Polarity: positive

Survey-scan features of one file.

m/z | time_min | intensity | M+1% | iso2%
486.514 | 15.17 | 1.8e1 | - | -
274.904 | 15.17 | 1.5e1 | - | -
449.259 | 15.17 | 1.5e1 | - | -
520.482 | 15.18 | 7.3e1 | - | -
539.192 | 15.18 | 5.3e1 | - | -
138.976 | 15.18 | 4.4e1 | - | -
101.010 | 15.18 | 3.7e1 | - | -
628.588 | 15.18 | 3.1e1 | - | -
284.914 | 15.18 | 2.9e1 | - | -
483.483 | 15.18 | 2.1e1 | - | -
111.278 | 15.18 | 1.4e1 | - | -
245.880 | 15.19 | 3.4e1 | - | -
518.468 | 15.19 | 3.3e1 | - | -
578.199 | 15.19 | 2.4e1 | - | -
573.506 | 15.19 | 1.9e1 | - | -
543.188 | 15.19 | 1.6e1 | - | -
506.469 | 15.20 | 5.1e1 | - | -
650.665 | 15.20 | 4.3e1 | - | -
602.557 | 15.20 | 4.1e1 | - | -
110.018 | 15.20 | 3.9e1 | - | -
660.649 | 15.20 | 3.6e1 | - | -
706.697 | 15.20 | 2.6e1 | - | -
456.447 | 15.20 | 2.4e1 | - | -
137.972 | 15.20 | 2.0e1 | - | -
101.968 | 15.20 | 1.8e1 | - | -
566.567 | 15.20 | 7.2e1 | - | -
562.535 | 15.20 | 7.0e1 | - | -
580.572 | 15.20 | 6.7e1 | - | -
662.656 | 15.20 | 4.1e1 | - | -
549.525 | 15.20 | 3.3e1 | - | -
527.534 | 15.20 | 2.9e1 | - | -
637.643 | 15.20 | 2.7e1 | - | -
103.959 | 15.20 | 2.3e1 | - | -
698.649 | 15.20 | 1.7e1 | - | -
506.254 | 15.21 | 6.6e1 | - | -
496.483 | 15.21 | 6.4e1 | - | -
495.477 | 15.21 | 2.7e1 | - | -
544.500 | 15.21 | 2.7e1 | - | -
730.703 | 15.21 | 1.7e1 | - | -
516.357 | 15.21 | 1.2e1 | - | -
369.298 | 15.22 | 5.0e1 | - | -
313.273 | 15.22 | 4.9e1 | - | -
625.653 | 15.22 | 2.4e1 | - | -
454.430 | 15.22 | 2.2e1 | - | -
519.466 | 15.22 | 2.0e1 | - | -
542.194 | 15.22 | 1.6e1 | - | -
582.580 | 15.23 | 5.3e1 | - | -
539.528 | 15.23 | 4.3e1 | - | -
586.540 | 15.23 | 4.1e1 | - | -
509.489 | 15.23 | 3.2e1 | - | -
603.563 | 15.23 | 2.2e1 | - | -
704.688 | 15.23 | 2.2e1 | - | -
178.986 | 15.23 | 1.6e1 | - | -
732.723 | 15.23 | 1.4e1 | - | -
136.023 | 15.23 | 1.2e1 | - | -
532.489 | 15.24 | 4.7e1 | - | -
558.498 | 15.24 | 4.7e1 | - | -
607.600 | 15.24 | 3.4e1 | - | -
658.627 | 15.24 | 3.3e1 | - | -
670.609 | 15.24 | 2.6e1 | - | -
685.636 | 15.24 | 1.5e1 | - | -
144.985 | 15.25 | 6.6e1 | - | -
609.628 | 15.25 | 4.2e1 | - | -
621.615 | 15.25 | 3.7e1 | - | -
453.787 | 15.25 | 3.0e1 | - | -
619.594 | 15.25 | 2.9e1 | - | -
589.548 | 15.25 | 2.4e1 | - | -
490.445 | 15.25 | 2.1e1 | - | -
712.672 | 15.25 | 1.2e1 | - | -
560.523 | 15.25 | 6.3e1 | - | -
541.192 | 15.25 | 4.4e1 | - | -
575.541 | 15.25 | 3.7e1 | - | -
492.459 | 15.25 | 3.4e1 | - | -
655.618 | 15.25 | 1.9e1 | - | -
286.913 | 15.25 | 1.8e1 | - | -
113.517 | 15.25 | 1.3e1 | - | -
638.647 | 15.26 | 3.8e1 | - | -
508.278 | 15.26 | 2.9e1 | - | -
486.499 | 15.26 | 2.1e1 | - | -
604.586 | 15.27 | 6.5e1 | - | -
690.684 | 15.27 | 2.6e1 | - | -
703.691 | 15.27 | 1.5e1 | - | -
634.630 | 15.28 | 6.0e1 | 56 | -
650.650 | 15.28 | 5.6e1 | - | -
549.519 | 15.28 | 4.4e1 | - | -
539.191 | 15.28 | 4.4e1 | - | -
561.517 | 15.28 | 4.2e1 | - | -
591.570 | 15.28 | 3.7e1 | - | -
521.491 | 15.28 | 3.4e1 | - | -
583.595 | 15.28 | 2.9e1 | - | -
601.551 | 15.28 | 2.4e1 | - | -
677.674 | 15.28 | 2.3e1 | - | -
661.624 | 15.28 | 2.3e1 | - | -
607.188 | 15.28 | 1.4e1 | - | -
508.486 | 15.29 | 7.1e1 | - | -
100.012 | 15.29 | 6.9e1 | - | -
471.327 | 15.29 | 5.9e1 | - | -
672.641 | 15.29 | 3.6e1 | 51 | -
611.628 | 15.29 | 3.1e1 | - | -
453.779 | 15.29 | 2.4e1 | - | -
573.522 | 15.29 | 2.4e1 | - | -
637.645 | 15.29 | 2.4e1 | - | -
458.465 | 15.29 | 1.5e1 | - | -
525.520 | 15.30 | 4.5e1 | - | -
595.590 | 15.30 | 3.4e1 | - | -
146.978 | 15.30 | 3.3e1 | - | -
654.641 | 15.30 | 2.9e1 | - | -
137.964 | 15.30 | 2.3e1 | - | -
500.511 | 15.30 | 2.3e1 | - | -
579.563 | 15.31 | 4.8e1 | - | -
630.591 | 15.31 | 4.7e1 | - | -
586.532 | 15.31 | 4.2e1 | - | -
535.504 | 15.31 | 3.1e1 | - | -
500.500 | 15.31 | 2.5e1 | - | -
728.693 | 15.31 | 1.4e1 | - | -
576.550 | 15.31 | 7.3e1 | - | -
512.520 | 15.31 | 5.6e1 | - | -
624.634 | 15.31 | 5.3e1 | - | -
484.490 | 15.31 | 4.4e1 | - | -
100.959 | 15.31 | 3.0e1 | - | -
117.960 | 15.31 | 2.9e1 | - | -
612.555 | 15.31 | 2.1e1 | - | -
568.195 | 15.31 | 2.0e1 | - | -
691.693 | 15.31 | 1.8e1 | - | -
112.114 | 15.31 | 1.6e1 | - | -
540.551 | 15.32 | 7.1e1 | - | -
138.978 | 15.32 | 3.9e1 | - | -
555.562 | 15.32 | 3.8e1 | - | -
593.267 | 15.32 | 2.7e1 | - | -
519.476 | 15.32 | 2.1e1 | - | -
689.685 | 15.32 | 2.0e1 | - | -
515.366 | 15.32 | 1.9e1 | - | -
185.988 | 15.32 | 1.7e1 | - | -
559.375 | 15.32 | 1.6e1 | - | -
528.229 | 15.32 | 1.4e1 | - | -
427.303 | 15.33 | 5.5e1 | - | -
600.547 | 15.33 | 4.6e1 | - | -
480.456 | 15.33 | 4.1e1 | - | -
692.706 | 15.33 | 2.9e1 | - | -
313.907 | 15.33 | 2.3e1 | - | -
671.630 | 15.33 | 1.6e1 | - | -
580.582 | 15.34 | 6.7e1 | 48 | -
533.486 | 15.34 | 2.9e1 | - | -
413.281 | 15.34 | 2.4e1 | - | -
284.904 | 15.34 | 2.2e1 | - | -
545.493 | 15.34 | 1.7e1 | - | -
627.167 | 15.34 | 1.6e1 | - | -
539.526 | 15.35 | 4.4e1 | - | -
547.501 | 15.35 | 2.8e1 | - | -
663.654 | 15.35 | 2.5e1 | - | -
178.990 | 15.35 | 1.6e1 | - | -
518.467 | 15.36 | 4.4e1 | - | -
492.463 | 15.36 | 3.9e1 | - | -
678.674 | 15.36 | 3.8e1 | - | -
675.635 | 15.36 | 2.3e1 | - | -
485.494 | 15.36 | 2.0e1 | - | -
158.968 | 15.36 | 1.9e1 | - | -
473.221 | 15.36 | 1.4e1 | - | -
712.687 | 15.36 | 1.4e1 | - | -
523.507 | 15.36 | 4.7e1 | - | -
541.185 | 15.36 | 3.4e1 | - | -
470.473 | 15.36 | 3.1e1 | - | -
670.625 | 15.36 | 2.5e1 | - | -
680.704 | 15.36 | 2.5e1 | - | -
515.356 | 15.36 | 2.3e1 | - | -
490.434 | 15.36 | 2.2e1 | - | -
244.893 | 15.36 | 1.7e1 | - | -
167.986 | 15.36 | 1.5e1 | - | -
602.567 | 15.37 | 5.8e1 | - | -
466.426 | 15.37 | 3.6e1 | - | -
652.672 | 15.37 | 3.4e1 | - | -
702.686 | 15.37 | 3.0e1 | - | -
507.471 | 15.37 | 2.8e1 | - | -
532.481 | 15.38 | 5.1e1 | - | -
630.600 | 15.38 | 4.8e1 | - | -
537.525 | 15.38 | 4.3e1 | - | -
633.619 | 15.38 | 3.7e1 | - | -
483.478 | 15.38 | 2.1e1 | - | -
142.988 | 15.39 | 4.3e1 | - | -
527.533 | 15.39 | 3.1e1 | - | -
609.621 | 15.39 | 3.0e1 | - | -
659.630 | 15.39 | 2.3e1 | - | -
113.964 | 15.39 | 2.2e1 | - | -
156.996 | 15.39 | 1.4e1 | - | -
638.656 | 15.40 | 4.6e1 | - | -
165.993 | 15.40 | 3.5e1 | - | -
541.546 | 15.40 | 2.6e1 | - | -
306.895 | 15.40 | 1.7e1 | - | -
508.489 | 15.41 | 7.1e1 | - | -
512.516 | 15.41 | 6.6e1 | - | -
498.498 | 15.41 | 5.9e1 | - | -
595.581 | 15.41 | 4.1e1 | - | -
521.484 | 15.41 | 3.5e1 | - | -
140.957 | 15.41 | 2.1e1 | - | -
325.268 | 15.41 | 2.0e1 | - | -
519.462 | 15.41 | 1.7e1 | - | -
593.590 | 15.42 | 4.5e1 | - | -
575.526 | 15.42 | 3.9e1 | - | -
314.291 | 15.42 | 1.2e1 | - | -
614.561 | 15.42 | 5.3e1 | - | -
482.466 | 15.42 | 4.9e1 | - | -
484.485 | 15.42 | 4.6e1 | - | -
563.544 | 15.42 | 4.0e1 | - | -
621.605 | 15.42 | 3.8e1 | - | -
642.589 | 15.42 | 3.6e1 | - | -
704.694 | 15.42 | 3.0e1 | - | -
478.437 | 15.42 | 2.2e1 | - | -
679.694 | 15.42 | 2.1e1 | - | -
627.686 | 15.42 | 1.3e1 | - | -
618.594 | 15.43 | 7.2e1 | - | -
101.073 | 15.43 | 6.2e1 | - | -
145.957 | 15.43 | 5.4e1 | - | -
494.464 | 15.43 | 5.2e1 | - | -
537.516 | 15.43 | 4.2e1 | - | -
720.710 | 15.43 | 2.3e1 | - | -
520.494 | 15.44 | 5.8e1 | 52 | -
186.983 | 15.44 | 5.6e1 | - | -
223.988 | 15.44 | 5.5e1 | - | -
662.664 | 15.44 | 5.0e1 | - | -
553.548 | 15.44 | 4.7e1 | - | -
628.579 | 15.44 | 4.1e1 | - | -
142.992 | 15.44 | 3.7e1 | - | -
492.459 | 15.44 | 3.0e1 | - | -
447.251 | 15.45 | 6.3e1 | - | -
610.625 | 15.45 | 5.9e1 | - | -
648.639 | 15.45 | 5.8e1 | - | -
664.665 | 15.45 | 4.5e1 | - | -
115.963 | 15.45 | 4.4e1 | - | -
642.599 | 15.45 | 3.9e1 | - | -
525.512 | 15.45 | 3.9e1 | - | -
541.554 | 15.45 | 3.8e1 | - | -
468.454 | 15.45 | 3.2e1 | 44 | -
528.541 | 15.45 | 3.0e1 | - | -
677.685 | 15.45 | 2.8e1 | - | -
443.334 | 15.45 | 1.8e1 | - | -
170.097 | 15.45 | 1.2e1 | - | -
646.629 | 15.46 | 5.6e1 | - | -
506.466 | 15.46 | 5.2e1 | - | -
146.984 | 15.46 | 4.3e1 | - | -
605.575 | 15.46 | 3.7e1 | - | -
631.604 | 15.46 | 3.6e1 | - | -
670.629 | 15.46 | 3.3e1 | 55 | -
617.580 | 15.46 | 3.3e1 | - | -
497.488 | 15.46 | 2.7e1 | - | -
703.687 | 15.46 | 2.3e1 | - | -
100.960 | 15.46 | 2.2e1 | - | -
124.962 | 15.46 | 1.3e1 | - | -
286.908 | 15.46 | 1.3e1 | - | -
185.984 | 15.46 | 1.3e1 | - | -
588.540 | 15.47 | 6.9e1 | - | -
546.502 | 15.47 | 6.7e1 | - | -
636.630 | 15.47 | 6.5e1 | - | -
728.710 | 15.47 | 1.5e1 | - | -
644.618 | 15.47 | 4.8e1 | - | -
607.599 | 15.47 | 4.4e1 | - | -
569.589 | 15.47 | 3.9e1 | - | -
674.643 | 15.47 | 3.8e1 | 61 | -
480.454 | 15.47 | 3.6e1 | - | -
647.624 | 15.47 | 3.5e1 | - | -
690.675 | 15.47 | 3.4e1 | - | -
165.990 | 15.47 | 3.2e1 | - | -
665.676 | 15.47 | 2.6e1 | - | -
504.458 | 15.47 | 2.6e1 | - | -
515.359 | 15.47 | 2.2e1 | - | -
450.388 | 15.47 | 1.5e1 | - | -
624.627 | 15.48 | 6.3e1 | - | -
676.681 | 15.48 | 4.1e1 | - | -
527.536 | 15.48 | 3.3e1 | - | -
470.469 | 15.48 | 3.0e1 | - | -
492.448 | 15.48 | 3.0e1 | - | -
497.481 | 15.48 | 2.9e1 | - | -
101.965 | 15.48 | 1.6e1 | - | -
102.507 | 15.48 | 1.4e1 | - | -
610.615 | 15.49 | 6.8e1 | - | -
582.593 | 15.49 | 6.8e1 | 49 | -
511.508 | 15.49 | 4.4e1 | - | -
542.464 | 15.49 | 2.3e1 | - | -
666.679 | 15.50 | 3.9e1 | - | -
500.523 | 15.50 | 2.2e1 | - | -
495.465 | 15.50 | 2.1e1 | - | -
663.471 | 15.50 | 1.2e1 | - | -
648.648 | 15.51 | 6.3e1 | 56 | -
630.595 | 15.51 | 5.4e1 | - | -
660.640 | 15.51 | 5.4e1 | - | -
494.470 | 15.51 | 5.0e1 | - | -
142.989 | 15.51 | 3.5e1 | - | -
514.529 | 15.51 | 3.1e1 | - | -
518.477 | 15.51 | 2.7e1 | - | -
494.814 | 15.51 | 1.7e1 | - | -
616.579 | 15.52 | 6.8e1 | - | -
621.616 | 15.52 | 5.0e1 | - | -
623.633 | 15.52 | 4.8e1 | - | -
506.254 | 15.52 | 3.0e1 | - | -
138.975 | 15.52 | 2.9e1 | - | -
103.959 | 15.52 | 2.7e1 | - | -
507.474 | 15.52 | 2.6e1 | - | -
483.489 | 15.52 | 2.5e1 | - | -
413.274 | 15.52 | 2.1e1 | - | -
726.695 | 15.52 | 1.6e1 | - | -
539.541 | 15.53 | 5.4e1 | - | -
581.582 | 15.53 | 5.1e1 | - | -
456.449 | 15.53 | 2.6e1 | - | -
634.628 | 15.53 | 7.3e1 | 54 | -
496.481 | 15.53 | 6.4e1 | - | -
186.981 | 15.53 | 5.9e1 | - | -
579.565 | 15.53 | 5.1e1 | - | -
678.675 | 15.53 | 4.3e1 | - | -
642.592 | 15.53 | 3.6e1 | - | -
603.558 | 15.53 | 3.5e1 | - | -
714.691 | 15.53 | 2.6e1 | - | -
652.668 | 15.54 | 5.1e1 | - | -
243.886 | 15.54 | 4.7e1 | - | -
656.604 | 15.54 | 3.8e1 | - | -
661.634 | 15.54 | 3.6e1 | - | -
165.994 | 15.54 | 2.7e1 | - | -
585.593 | 15.54 | 2.3e1 | - | -
472.485 | 15.54 | 2.0e1 | - | -
125.973 | 15.54 | 1.3e1 | - | -
500.512 | 15.55 | 2.8e1 | - | -
601.557 | 15.55 | 2.5e1 | - | -
624.638 | 15.56 | 5.6e1 | - | -
674.655 | 15.56 | 5.1e1 | 59 | -
525.519 | 15.56 | 5.0e1 | - | -
595.600 | 15.56 | 4.6e1 | - | -
633.609 | 15.56 | 4.2e1 | - | -
518.468 | 15.56 | 3.4e1 | - | -
651.650 | 15.56 | 3.2e1 | - | -
513.517 | 15.56 | 2.6e1 | - | -
306.895 | 15.56 | 1.9e1 | - | -
699.650 | 15.56 | 1.8e1 | - | -
735.745 | 15.56 | 1.1e1 | - | -
593.575 | 15.57 | 5.9e1 | - | -
621.607 | 15.57 | 4.5e1 | - | -
537.529 | 15.57 | 3.8e1 | - | -
597.618 | 15.57 | 3.4e1 | - | -
517.448 | 15.57 | 1.5e1 | - | -
167.985 | 15.57 | 1.5e1 | - | -
245.882 | 15.58 | 2.2e1 | - | -
591.566 | 15.58 | 5.8e1 | - | -
556.568 | 15.58 | 5.2e1 | - | -
138.979 | 15.58 | 3.6e1 | - | -
615.575 | 15.58 | 3.3e1 | - | -
663.657 | 15.58 | 3.3e1 | - | -
706.700 | 15.58 | 2.9e1 | - | -
165.991 | 15.58 | 2.5e1 | - | -
100.961 | 15.58 | 1.8e1 | - | -
453.780 | 15.58 | 1.7e1 | - | -
705.692 | 15.58 | 1.6e1 | - | -
617.423 | 15.58 | 1.3e1 | - | -
702.684 | 15.59 | 3.5e1 | - | -
728.696 | 15.59 | 2.4e1 | - | -
452.424 | 15.59 | 1.8e1 | - | -
147.952 | 15.59 | 1.3e1 | - | -
136.017 | 15.59 | 1.3e1 | - | -
603.570 | 15.60 | 4.3e1 | - | -
146.980 | 15.60 | 3.6e1 | - | -
529.250 | 15.60 | 3.5e1 | - | -
656.615 | 15.60 | 3.3e1 | - | -
700.665 | 15.60 | 2.8e1 | - | -
732.737 | 15.60 | 2.3e1 | 39 | -
481.459 | 15.60 | 2.1e1 | - | -
557.464 | 15.60 | 1.4e1 | - | -
567.566 | 15.61 | 5.8e1 | - | -
539.534 | 15.61 | 5.5e1 | - | -
662.659 | 15.61 | 5.4e1 | - | -
607.589 | 15.61 | 5.2e1 | - | -
492.464 | 15.61 | 3.5e1 | - | -
668.608 | 15.61 | 3.4e1 | - | -
712.669 | 15.61 | 2.2e1 | - | -
472.479 | 15.61 | 2.2e1 | - | -
515.532 | 15.61 | 1.4e1 | - | -
498.496 | 15.62 | 5.4e1 | - | -
565.554 | 15.62 | 5.1e1 | - | -
664.676 | 15.62 | 4.3e1 | - | -
688.673 | 15.62 | 4.2e1 | - | -
468.452 | 15.62 | 3.6e1 | - | -
670.609 | 15.62 | 2.7e1 | - | -
500.506 | 15.62 | 2.5e1 | - | -
585.621 | 15.62 | 1.7e1 | - | -
717.693 | 15.62 | 1.3e1 | - | -
565.546 | 15.63 | 7.0e1 | - | -
628.586 | 15.63 | 4.7e1 | 63 | -
647.625 | 15.63 | 4.1e1 | - | -
612.634 | 15.63 | 3.1e1 | - | -
643.594 | 15.63 | 2.8e1 | - | -
545.495 | 15.63 | 1.6e1 | - | -
549.518 | 15.64 | 5.0e1 | - | -
645.611 | 15.64 | 3.5e1 | - | -
452.409 | 15.64 | 1.8e1 | - | -
586.531 | 15.64 | 5.9e1 | - | -
658.620 | 15.64 | 5.8e1 | - | -
593.584 | 15.64 | 5.6e1 | - | -
581.575 | 15.64 | 5.1e1 | - | -
572.527 | 15.64 | 4.7e1 | - | -
141.960 | 15.64 | 4.3e1 | - | -
694.696 | 15.64 | 3.6e1 | - | -
673.632 | 15.64 | 2.1e1 | - | -
129.995 | 15.64 | 1.2e1 | - | -
241.888 | 15.64 | 1.2e1 | - | -
563.537 | 15.65 | 5.5e1 | - | -
